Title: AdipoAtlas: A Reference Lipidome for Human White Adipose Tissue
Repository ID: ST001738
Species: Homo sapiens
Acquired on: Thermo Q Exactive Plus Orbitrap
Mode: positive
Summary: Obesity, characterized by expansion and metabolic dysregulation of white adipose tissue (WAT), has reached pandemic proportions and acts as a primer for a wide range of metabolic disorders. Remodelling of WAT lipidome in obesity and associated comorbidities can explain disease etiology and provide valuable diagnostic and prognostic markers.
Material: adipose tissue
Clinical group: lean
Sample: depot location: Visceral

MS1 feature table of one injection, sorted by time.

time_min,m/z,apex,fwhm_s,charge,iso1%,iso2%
2.67,209.190,1.2e6,13,1,16,-
2.67,135.117,6.8e5,15,-,-,-
2.68,100.076,4.6e6,4,-,-,-
2.69,146.980,4.1e6,46,-,-,-
2.69,182.985,3.7e6,93,-,-,-
2.72,153.127,7.4e5,14,-,-,-
2.73,191.179,1.3e6,18,1,17,-
2.74,358.201,4.2e6,14,1,22,3
2.74,100.076,4.5e6,7,-,-,-
2.74,379.131,1.2e6,15,1,25,8
2.82,158.027,4.3e6,38,-,-,-
2.84,100.076,4.6e6,11,-,-,-
2.86,253.180,1.8e6,12,1,17,-
2.89,332.279,6.6e5,15,-,-,-
2.93,461.251,6.2e5,14,1,27,-
2.97,353.078,9.2e5,12,1,15,45
2.98,278.248,8.2e5,14,-,-,-
2.99,312.051,5.7e5,12,1,14,50
2.99,172.115,7.9e5,12,1,12,-
3.00,252.125,5.9e5,12,-,-,-
3.01,376.306,6.3e5,15,-,-,-
3.03,325.201,1.3e6,13,1,18,-
3.12,277.180,1.1e6,13,-,-,-
3.18,327.078,1.4e6,12,1,21,-
3.21,100.076,4.4e6,6,-,-,-
3.24,288.253,9.5e5,11,1,19,-
3.25,266.150,1.2e6,11,1,14,-
3.25,310.235,6.0e5,11,1,22,-
3.28,158.027,4.1e6,12,-,-,-
3.34,309.206,4.7e6,12,1,20,-
3.42,244.227,1.9e6,11,-,-,-
3.42,237.185,7.5e5,16,1,20,-
3.42,214.084,5.8e5,6,-,-,-
3.48,277.180,2.3e6,12,1,19,-
3.48,203.107,8.7e5,13,1,16,-
3.48,299.162,7.5e5,11,-,-,-
3.49,249.185,1.5e6,16,1,20,-
3.49,161.096,1.0e6,12,1,14,-
3.50,214.095,6.0e5,22,-,-,-
3.56,158.027,4.7e6,25,-,-,-
